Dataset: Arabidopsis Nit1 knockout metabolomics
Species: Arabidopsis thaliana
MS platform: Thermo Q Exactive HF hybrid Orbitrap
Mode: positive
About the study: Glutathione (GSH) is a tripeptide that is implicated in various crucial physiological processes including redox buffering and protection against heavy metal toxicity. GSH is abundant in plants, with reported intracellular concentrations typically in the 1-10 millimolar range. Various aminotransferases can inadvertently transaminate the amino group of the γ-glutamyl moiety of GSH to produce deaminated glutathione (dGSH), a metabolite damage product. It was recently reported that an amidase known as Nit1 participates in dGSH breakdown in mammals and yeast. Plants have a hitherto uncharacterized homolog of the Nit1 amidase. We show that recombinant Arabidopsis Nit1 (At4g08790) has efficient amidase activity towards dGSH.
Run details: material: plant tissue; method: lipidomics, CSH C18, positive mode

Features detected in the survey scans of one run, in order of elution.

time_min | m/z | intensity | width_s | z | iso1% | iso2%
4.20 | 766.9382 | 7.2e5 | 2 | - | - | -
4.20 | 832.5677 | 5.8e5 | 2 | - | - | -
4.20 | 304.2084 | 5.4e5 | 3 | - | - | -
4.20 | 192.1398 | 5.3e5 | 2 | - | - | -
4.20 | 337.2740 | 3.0e6 | 3 | 1 | 28 | -
4.20 | 307.2270 | 2.2e6 | 3 | 1 | 22 | -
4.20 | 731.5104 | 1.4e6 | 2 | 1 | 33 | -
4.20 | 836.6262 | 1.1e6 | 3 | - | - | -
4.20 | 146.8675 | 6.0e5 | 2 | - | - | -
4.21 | 232.1197 | 1.2e6 | 2 | - | - | -
4.21 | 538.3678 | 5.2e5 | 2 | - | - | -
4.22 | 736.5127 | 1.1e6 | 2 | - | - | -
4.23 | 195.6364 | 4.3e6 | 3 | - | - | -
4.23 | 184.0735 | 4.0e6 | 3 | - | - | -
4.23 | 547.4723 | 1.8e6 | 2 | - | - | -
4.23 | 195.8876 | 7.0e5 | 3 | - | - | -
4.24 | 257.2113 | 3.8e6 | 3 | - | - | -
4.24 | 780.9510 | 2.9e6 | 4 | - | - | -
4.24 | 439.3784 | 2.6e6 | 3 | 1 | 36 | -
4.24 | 304.2133 | 2.1e6 | 6 | - | - | -
4.24 | 780.1777 | 1.9e6 | 3 | - | - | -
4.24 | 780.1352 | 1.2e6 | 3 | - | - | -
4.25 | 124.9999 | 1.3e6 | 3 | - | - | -
4.26 | 686.4766 | 3.7e6 | 2 | 1 | 32 | -
4.26 | 713.4965 | 3.5e6 | 5 | - | - | -
4.26 | 239.1535 | 1.8e6 | 2 | - | - | -
4.26 | 239.4049 | 9.7e5 | 1 | - | - | -
4.26 | 239.4112 | 4.8e5 | 2 | - | - | -
4.27 | 961.5891 | 2.3e6 | 2 | - | - | -
4.27 | 429.3731 | 4.1e6 | 2 | - | - | -
4.28 | 337.2743 | 3.9e6 | 4 | 1 | 16 | -
4.28 | 757.5245 | 3.9e6 | 3 | - | - | -
4.28 | 630.5085 | 3.2e6 | 3 | 1 | 37 | -
4.28 | 451.3577 | 2.8e6 | 2 | - | - | -
4.28 | 925.5303 | 1.6e6 | 2 | - | - | -
4.28 | 452.3607 | 1.4e6 | 2 | - | - | -
4.28 | 497.3109 | 1.3e6 | 3 | - | - | -
4.29 | 333.2426 | 2.5e6 | 3 | - | - | -
4.29 | 353.2687 | 1.4e6 | 2 | - | - | -
4.29 | 153.6188 | 1.2e6 | 3 | - | - | -
4.29 | 954.6154 | 1.4e6 | 2 | - | - | -
4.30 | 153.3678 | 2.9e6 | 3 | - | - | -
4.30 | 819.5710 | 2.8e6 | 6 | - | - | -
4.30 | 153.3717 | 2.0e6 | 3 | - | - | -
4.30 | 862.6413 | 1.9e6 | 3 | 1 | 63 | -
4.30 | 153.6223 | 8.2e5 | 2 | - | - | -
4.31 | 503.3734 | 1.9e6 | 3 | - | - | -
4.31 | 215.0877 | 7.3e5 | 6 | - | - | -
4.31 | 417.3154 | 1.7e6 | 2 | - | - | -
4.31 | 190.8845 | 4.5e5 | 3 | - | - | -
4.32 | 143.3693 | 1.4e6 | 3 | - | - | -
4.32 | 190.8797 | 6.1e5 | 3 | - | - | -
4.32 | 465.2620 | 4.8e5 | 2 | - | - | -
4.33 | 425.8018 | 4.0e6 | 3 | 2 | 54 | -
4.33 | 767.4848 | 1.7e6 | 3 | - | - | -
4.33 | 190.6287 | 1.7e6 | 4 | - | - | -
4.33 | 143.3728 | 1.2e6 | 3 | - | - | -
4.33 | 190.6341 | 1.1e6 | 3 | - | - | -
4.33 | 311.2588 | 6.5e5 | 3 | - | - | -
4.33 | 217.0889 | 1.1e6 | 4 | - | - | -
4.34 | 159.0305 | 8.2e5 | 3 | - | - | -
4.34 | 219.0479 | 7.8e5 | 2 | - | - | -
4.35 | 765.5371 | 4.3e6 | 4 | - | - | -
4.35 | 790.5618 | 2.1e6 | 3 | 1 | 60 | -
4.35 | 556.4579 | 1.5e6 | 3 | 1 | 36 | -
4.35 | 918.6150 | 1.2e6 | 3 | 1 | 46 | -
4.35 | 447.3473 | 1.1e6 | 2 | - | - | -
4.35 | 143.8767 | 7.7e5 | 2 | - | - | -
4.35 | 587.4676 | 6.1e5 | 1 | - | - | -
4.35 | 569.4357 | 5.1e5 | 2 | - | - | -
4.35 | 208.8800 | 5.0e5 | 2 | - | - | -
4.35 | 579.2937 | 4.6e5 | 2 | - | - | -
4.35 | 426.8052 | 4.3e5 | 2 | - | - | -
4.35 | 144.1243 | 4.3e5 | 2 | - | - | -
4.35 | 767.5470 | 2.6e6 | 3 | - | - | -
4.35 | 416.3890 | 1.3e6 | 3 | 1 | 38 | -
4.35 | 857.5165 | 1.1e6 | 2 | 1 | 38 | -
4.35 | 143.8732 | 9.6e5 | 2 | - | - | -
4.35 | 213.1364 | 8.1e5 | 2 | - | - | -
4.37 | 184.8743 | 1.9e6 | 3 | - | - | -
4.37 | 774.5648 | 1.5e6 | 3 | - | - | -
4.37 | 304.2073 | 6.3e5 | 3 | - | - | -
4.37 | 192.1353 | 4.4e5 | 3 | - | - | -
4.37 | 184.6235 | 4.4e6 | 3 | 2 | 12 | -
4.37 | 641.5147 | 4.2e6 | 3 | 1 | 51 | 10
4.37 | 752.5226 | 3.9e6 | 3 | 1 | 48 | -
4.37 | 184.6288 | 3.0e6 | 3 | - | - | -
4.37 | 597.4879 | 2.5e6 | 3 | 1 | 44 | -
4.37 | 184.8795 | 1.3e6 | 3 | - | - | -
4.37 | 245.6576 | 4.6e5 | 2 | - | - | -
4.37 | 825.6131 | 4.3e5 | 2 | - | - | -
4.37 | 1010.6792 | 4.3e5 | 2 | - | - | -
4.39 | 716.5685 | 3.0e6 | 3 | 1 | 45 | 11
4.39 | 549.4882 | 1.1e6 | 3 | - | - | -
4.39 | 233.1123 | 6.4e5 | 8 | - | - | -
4.39 | 341.3055 | 1.2e6 | 2 | 1 | 32 | -
4.39 | 926.5357 | 5.2e5 | 3 | - | - | -
4.39 | 427.3787 | 4.7e5 | 2 | - | - | -
4.40 | 411.7862 | 2.3e6 | 4 | 2 | 58 | -
4.40 | 438.5038 | 1.8e6 | 2 | 1 | 31 | -
